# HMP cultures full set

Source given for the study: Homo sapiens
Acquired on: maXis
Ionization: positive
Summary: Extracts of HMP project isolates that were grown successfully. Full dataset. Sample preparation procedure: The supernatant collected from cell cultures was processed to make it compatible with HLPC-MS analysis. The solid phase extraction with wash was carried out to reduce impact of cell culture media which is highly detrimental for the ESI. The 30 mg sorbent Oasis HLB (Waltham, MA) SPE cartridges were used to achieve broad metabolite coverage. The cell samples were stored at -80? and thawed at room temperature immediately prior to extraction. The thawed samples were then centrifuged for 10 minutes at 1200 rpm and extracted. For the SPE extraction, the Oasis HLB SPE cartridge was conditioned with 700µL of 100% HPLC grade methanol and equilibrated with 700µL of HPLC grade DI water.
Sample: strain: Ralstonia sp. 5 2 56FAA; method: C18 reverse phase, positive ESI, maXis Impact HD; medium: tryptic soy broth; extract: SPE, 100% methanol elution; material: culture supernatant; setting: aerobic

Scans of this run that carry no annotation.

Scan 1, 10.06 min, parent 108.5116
m=77.990 h=68
m=86.000 h=123
m=86.997 h=999
m=95.005 h=68
m=96.002 h=809
m=97.002 h=82
m=98.009 h=67
m=105.009 h=70
m=106.008 h=62

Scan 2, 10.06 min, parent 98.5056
m=76.924 h=32
m=85.999 h=106
m=86.997 h=999
m=87.095 h=34
m=87.996 h=195
m=88.996 h=55
m=90.942 h=67
m=94.071 h=34
m=96.004 h=677
m=96.976 h=34
m=97.002 h=436

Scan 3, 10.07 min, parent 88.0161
m=77.990 h=337
m=82.990 h=182
m=85.999 h=999

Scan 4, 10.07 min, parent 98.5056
m=86.000 h=80
m=86.997 h=866
m=87.998 h=37
m=90.942 h=42
m=96.003 h=999
m=97.003 h=171

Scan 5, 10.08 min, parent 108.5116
m=77.991 h=106
m=85.999 h=105
m=86.997 h=999
m=95.006 h=132
m=96.003 h=808
m=99.006 h=35
m=105.009 h=134

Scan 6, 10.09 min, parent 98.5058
m=85.998 h=91
m=86.997 h=801
m=90.941 h=46
m=95.005 h=39
m=96.003 h=999
m=97.003 h=58

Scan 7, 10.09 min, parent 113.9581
m=90.941 h=999
m=99.000 h=79
m=100.937 h=161
m=108.953 h=336
m=113.958 h=978

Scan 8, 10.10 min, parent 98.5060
m=77.991 h=52
m=86.000 h=83
m=86.997 h=999
m=87.998 h=44
m=90.939 h=38
m=95.006 h=64
m=96.003 h=945
m=97.003 h=39

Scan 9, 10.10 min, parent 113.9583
m=90.941 h=999
m=99.000 h=37
m=100.938 h=164
m=108.952 h=259
m=113.958 h=853

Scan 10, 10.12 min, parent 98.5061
m=77.991 h=44
m=85.998 h=36
m=86.998 h=996
m=90.941 h=30
m=95.005 h=48
m=96.003 h=999
m=97.003 h=52

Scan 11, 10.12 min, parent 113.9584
m=90.941 h=999
m=91.943 h=34
m=100.937 h=321
m=108.952 h=252
m=113.958 h=791

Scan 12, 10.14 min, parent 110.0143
m=77.991 h=70
m=86.000 h=54
m=86.997 h=999
m=90.941 h=31
m=95.005 h=64
m=96.003 h=944
m=97.003 h=37
m=99.007 h=107
m=99.942 h=43
m=105.008 h=93

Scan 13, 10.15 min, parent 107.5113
m=76.993 h=193
m=85.999 h=999
m=86.997 h=385
m=89.933 h=193
m=90.941 h=179
m=93.014 h=120
m=95.005 h=378
m=96.004 h=445
m=104.012 h=123
m=105.016 h=239

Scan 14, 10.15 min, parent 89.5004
m=77.994 h=60
m=86.000 h=67
m=86.997 h=999

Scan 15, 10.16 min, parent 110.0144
m=77.991 h=74
m=86.000 h=73
m=86.997 h=999
m=95.005 h=48
m=96.003 h=820
m=97.002 h=33
m=99.007 h=60
m=105.008 h=88

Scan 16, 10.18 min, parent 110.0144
m=77.991 h=51
m=86.997 h=999
m=87.998 h=33
m=95.006 h=36
m=96.003 h=838
m=99.007 h=85
m=99.941 h=32
m=105.008 h=72
m=106.010 h=38

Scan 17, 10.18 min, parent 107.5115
m=76.991 h=108
m=77.993 h=65
m=85.999 h=999
m=86.997 h=333
m=88.929 h=99
m=89.922 h=71
m=93.010 h=89
m=95.006 h=537
m=96.003 h=188
m=99.940 h=92
m=104.010 h=86
m=105.012 h=65

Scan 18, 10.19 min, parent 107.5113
m=77.994 h=102
m=78.999 h=73
m=85.999 h=855
m=86.995 h=301
m=88.017 h=92
m=88.924 h=52
m=90.942 h=60
m=93.011 h=66
m=95.006 h=999
m=96.004 h=225
m=99.007 h=218
m=99.926 h=63
m=105.012 h=84
m=105.965 h=39

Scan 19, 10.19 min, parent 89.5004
m=77.989 h=90
m=86.000 h=58
m=86.997 h=999

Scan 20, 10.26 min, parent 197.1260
m=98.053 h=89
m=102.936 h=65
m=106.937 h=65
m=118.938 h=59
m=124.105 h=219
m=125.000 h=80
m=126.948 h=77
m=134.084 h=62
m=135.948 h=77
m=142.962 h=80
m=146.944 h=98
m=154.966 h=77
m=158.958 h=124
m=168.923 h=74
m=169.133 h=225
m=172.976 h=130
m=180.959 h=89
m=190.955 h=62
m=190.981 h=95
m=192.921 h=83
m=192.975 h=71
m=197.126 h=999

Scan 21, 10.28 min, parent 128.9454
m=88.879 h=125
m=89.960 h=148
m=99.010 h=289
m=107.945 h=172
m=110.027 h=242
m=111.960 h=180
m=116.999 h=281
m=117.970 h=148
m=119.011 h=273
m=119.949 h=148
m=125.953 h=180
m=128.945 h=999

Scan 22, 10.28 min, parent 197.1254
m=78.988 h=71
m=90.942 h=44
m=100.076 h=53
m=103.930 h=60
m=106.935 h=46
m=113.933 h=53
m=115.992 h=43
m=117.931 h=43
m=124.102 h=43
m=137.068 h=44
m=141.132 h=174
m=149.068 h=53
m=149.958 h=94
m=150.048 h=55
m=154.071 h=96
m=154.968 h=48
m=156.962 h=117
m=168.951 h=44
m=169.129 h=73
m=172.972 h=82
m=180.097 h=48
m=197.125 h=999

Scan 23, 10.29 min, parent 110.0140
m=77.991 h=57
m=86.997 h=999
m=95.003 h=41
m=96.003 h=929
m=99.008 h=101
m=105.007 h=145

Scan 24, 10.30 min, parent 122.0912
m=90.939 h=124
m=97.945 h=78
m=98.937 h=46
m=99.017 h=91
m=105.011 h=65
m=105.063 h=999
m=106.067 h=72
m=108.951 h=72
m=113.957 h=150
m=117.950 h=59
m=122.093 h=261

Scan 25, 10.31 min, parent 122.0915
m=90.940 h=46
m=98.009 h=57
m=99.944 h=98
m=103.047 h=147
m=105.064 h=999
m=106.067 h=126
m=108.952 h=31
m=111.963 h=64
m=113.958 h=160
m=122.091 h=306

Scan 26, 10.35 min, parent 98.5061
m=82.989 h=49
m=86.998 h=794
m=88.948 h=35
m=90.939 h=72
m=91.943 h=47
m=96.003 h=999

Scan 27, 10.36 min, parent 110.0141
m=77.991 h=57
m=86.000 h=49
m=86.997 h=999
m=87.997 h=57
m=95.004 h=62
m=96.003 h=958
m=97.002 h=44
m=99.007 h=68
m=105.009 h=180
m=106.010 h=39
m=108.008 h=30

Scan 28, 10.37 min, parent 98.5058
m=74.934 h=77
m=86.996 h=985
m=88.946 h=141
m=90.945 h=183
m=95.007 h=422
m=96.002 h=999
m=97.005 h=211

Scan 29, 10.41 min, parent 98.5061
m=78.057 h=146
m=86.004 h=150
m=86.998 h=917
m=96.003 h=999
m=96.110 h=46

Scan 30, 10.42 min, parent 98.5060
m=86.000 h=98
m=86.997 h=544
m=93.950 h=74
m=96.001 h=999
m=96.049 h=49
m=96.109 h=53
m=96.990 h=78

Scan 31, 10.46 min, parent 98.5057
m=77.993 h=107
m=86.997 h=624
m=90.940 h=61
m=96.004 h=999
m=97.005 h=88

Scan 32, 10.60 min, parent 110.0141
m=77.991 h=92
m=86.001 h=48
m=86.997 h=999
m=87.078 h=38
m=92.045 h=36
m=95.025 h=55
m=96.004 h=955
m=96.092 h=33
m=97.003 h=71
m=97.880 h=37
m=99.007 h=98
m=104.009 h=43
m=105.010 h=104
m=107.015 h=50
m=110.016 h=58

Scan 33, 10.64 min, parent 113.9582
m=81.989 h=135
m=90.941 h=939
m=97.057 h=117
m=99.124 h=79
m=100.936 h=233
m=108.001 h=173
m=108.952 h=500
m=111.008 h=121
m=113.956 h=999

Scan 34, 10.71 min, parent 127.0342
m=84.952 h=307
m=90.937 h=58
m=102.942 h=58
m=102.963 h=66
m=108.992 h=55
m=109.022 h=264
m=116.921 h=37
m=116.963 h=61
m=118.947 h=50
m=120.969 h=153
m=127.033 h=999

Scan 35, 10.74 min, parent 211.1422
m=86.089 h=137
m=96.037 h=16
m=98.063 h=20
m=98.100 h=20
m=127.084 h=14
m=130.998 h=20
m=132.946 h=13
m=135.946 h=16
m=136.085 h=16
m=138.121 h=44
m=149.940 h=15
m=150.934 h=29
m=153.057 h=30
m=155.066 h=15
m=155.155 h=24
m=165.087 h=27
m=167.958 h=24
m=184.149 h=17
m=185.959 h=27
m=186.982 h=24
m=207.014 h=19
m=211.142 h=999

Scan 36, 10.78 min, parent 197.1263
m=86.052 h=39
m=98.053 h=95
m=98.956 h=46
m=113.065 h=46
m=122.079 h=36
m=125.960 h=43
m=127.081 h=57
m=128.947 h=33
m=134.055 h=90
m=138.970 h=30
m=141.132 h=87
m=144.961 h=38
m=153.054 h=38
m=154.076 h=41
m=154.953 h=35
m=169.134 h=245
m=172.975 h=43
m=174.978 h=53
m=182.113 h=41
m=188.975 h=38
m=190.983 h=31
m=197.128 h=999

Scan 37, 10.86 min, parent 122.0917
m=79.045 h=116
m=88.018 h=67
m=95.015 h=69
m=98.985 h=67
m=103.043 h=38
m=105.063 h=999
m=106.062 h=71
m=108.956 h=60
m=119.014 h=56
m=122.091 h=329

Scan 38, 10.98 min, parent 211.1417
m=86.086 h=106
m=95.078 h=20
m=98.056 h=76
m=109.094 h=27
m=115.954 h=24
m=123.941 h=25
m=132.016 h=18
m=138.109 h=18
m=143.981 h=23
m=152.003 h=18
m=154.067 h=142
m=163.931 h=18
m=183.143 h=71
m=191.034 h=17
m=194.116 h=21
m=201.003 h=24
m=211.141 h=999

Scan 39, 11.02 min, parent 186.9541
m=84.953 h=99
m=86.093 h=182
m=90.941 h=103
m=105.929 h=111
m=116.944 h=111
m=116.994 h=103
m=118.938 h=182
m=123.944 h=174
m=126.978 h=99
m=128.945 h=163
m=134.953 h=103
m=135.939 h=123
m=145.923 h=107
m=145.949 h=170
m=146.956 h=365
m=150.951 h=95
m=153.950 h=198
m=163.936 h=408
m=164.032 h=95
m=164.974 h=119
m=165.940 h=91
m=181.947 h=999

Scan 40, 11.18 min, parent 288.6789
m=83.056 h=131
m=86.089 h=575
m=87.089 h=91
m=93.036 h=82
m=110.066 h=986
m=116.065 h=999
m=122.099 h=91
m=157.046 h=137
m=161.104 h=196
m=177.063 h=104
m=178.130 h=193
m=183.014 h=121
m=198.923 h=85
m=199.067 h=91
m=206.128 h=78
m=211.141 h=75
m=222.962 h=85
m=223.155 h=349
m=247.008 h=101
m=251.148 h=441
m=287.077 h=85
m=287.154 h=85

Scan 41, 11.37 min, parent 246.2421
m=98.058 h=95
m=104.052 h=37
m=113.005 h=63
m=120.077 h=267
m=121.074 h=35
m=132.097 h=28
m=154.067 h=68
m=171.002 h=37
m=184.199 h=37
m=184.953 h=37
m=185.945 h=30
m=195.969 h=46
m=199.123 h=51
m=201.004 h=73
m=202.221 h=38
m=204.020 h=27
m=217.131 h=93
m=219.017 h=35
m=219.142 h=46
m=224.053 h=28
m=228.234 h=32
m=246.239 h=999

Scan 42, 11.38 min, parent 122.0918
m=79.046 h=145
m=79.975 h=74
m=90.940 h=95
m=95.043 h=71
m=103.048 h=157
m=105.064 h=999
m=116.979 h=68
m=122.090 h=427

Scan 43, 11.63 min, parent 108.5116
m=86.997 h=999
m=96.003 h=971
m=97.001 h=226
m=99.936 h=283
m=106.009 h=302

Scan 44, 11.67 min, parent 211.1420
m=86.089 h=221
m=87.091 h=22
m=98.055 h=240
m=138.129 h=29
m=151.034 h=19
m=165.124 h=44
m=183.149 h=82
m=193.117 h=44
m=194.106 h=22
m=195.043 h=29
m=198.934 h=17
m=211.142 h=999

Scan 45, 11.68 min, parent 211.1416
m=86.089 h=129
m=98.036 h=34
m=114.086 h=107
m=127.081 h=63
m=138.124 h=45
m=153.062 h=45
m=183.146 h=121
m=211.142 h=999

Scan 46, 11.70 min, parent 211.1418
m=86.075 h=49
m=86.088 h=56
m=88.902 h=34
m=99.079 h=17
m=125.067 h=42
m=154.070 h=113
m=155.080 h=23
m=155.150 h=35
m=168.141 h=34
m=182.094 h=33
m=183.149 h=56
m=184.144 h=14
m=192.048 h=42
m=194.117 h=25
m=211.144 h=999

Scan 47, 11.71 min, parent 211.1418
m=83.079 h=36
m=86.087 h=236
m=98.058 h=39
m=114.081 h=43
m=138.122 h=34
m=139.130 h=43
m=169.078 h=39
m=183.151 h=47
m=211.141 h=999

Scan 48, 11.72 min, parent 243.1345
m=93.062 h=87
m=98.013 h=62
m=119.989 h=71
m=120.074 h=93
m=140.073 h=43
m=172.110 h=59
m=207.064 h=74
m=227.181 h=46
m=228.105 h=53
m=243.133 h=999

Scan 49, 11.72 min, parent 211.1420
m=86.090 h=123
m=98.051 h=49
m=114.086 h=64
m=119.074 h=38
m=125.064 h=32
m=127.066 h=55
m=135.110 h=45
m=139.034 h=49
m=153.053 h=80
m=155.084 h=57
m=156.107 h=61
m=183.142 h=72
m=211.142 h=999

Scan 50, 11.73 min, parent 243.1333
m=79.052 h=125
m=103.047 h=85
m=111.038 h=166
m=120.075 h=300
m=120.895 h=54
m=163.144 h=103
m=172.974 h=107
m=173.132 h=99
m=181.089 h=90
m=182.116 h=152
m=185.880 h=81
m=211.130 h=67
m=243.133 h=999

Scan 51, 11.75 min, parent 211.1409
m=86.089 h=156
m=87.091 h=40
m=98.054 h=77
m=114.079 h=44
m=121.096 h=34
m=137.064 h=16
m=184.158 h=26
m=192.096 h=44
m=211.142 h=999

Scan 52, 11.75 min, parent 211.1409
m=81.063 h=41
m=86.090 h=182
m=105.038 h=30
m=137.120 h=31
m=170.174 h=33
m=185.124 h=31
m=193.131 h=25
m=211.141 h=999

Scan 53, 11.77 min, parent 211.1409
m=86.089 h=189
m=126.106 h=27
m=138.125 h=31
m=154.068 h=77
m=155.074 h=31
m=183.135 h=28
m=211.140 h=999

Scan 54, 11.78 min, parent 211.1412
m=86.086 h=118
m=97.052 h=43
m=98.054 h=156
m=127.084 h=72
m=138.122 h=61
m=154.072 h=54
m=155.074 h=41
m=155.144 h=56
m=169.067 h=59
m=183.151 h=63
m=211.141 h=999

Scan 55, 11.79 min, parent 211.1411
m=97.095 h=57
m=98.052 h=52
m=114.086 h=100
m=138.121 h=30
m=154.070 h=39
m=155.072 h=59
m=155.150 h=65
m=165.137 h=41
m=183.148 h=249
m=211.140 h=999

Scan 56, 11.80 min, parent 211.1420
m=86.089 h=482
m=87.092 h=78
m=98.054 h=68
m=105.030 h=112
m=113.063 h=95
m=114.085 h=68
m=154.067 h=146
m=183.152 h=143
m=185.105 h=78
m=211.140 h=999

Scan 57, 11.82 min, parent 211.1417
m=86.087 h=149
m=98.053 h=128
m=138.142 h=55
m=166.123 h=64
m=183.138 h=57
m=211.142 h=999

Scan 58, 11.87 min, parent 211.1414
m=86.089 h=253
m=114.082 h=32
m=137.068 h=59
m=138.125 h=77
m=183.140 h=52
m=211.143 h=999

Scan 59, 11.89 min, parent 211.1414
m=86.089 h=161
m=118.944 h=112
m=138.127 h=135
m=153.062 h=51
m=154.068 h=98
m=171.960 h=47
m=183.138 h=100
m=211.143 h=999

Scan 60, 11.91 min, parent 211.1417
m=86.089 h=312
m=98.057 h=58
m=123.109 h=41
m=125.063 h=41
m=135.114 h=39
m=138.121 h=63
m=167.156 h=52
m=183.142 h=46
m=211.141 h=999
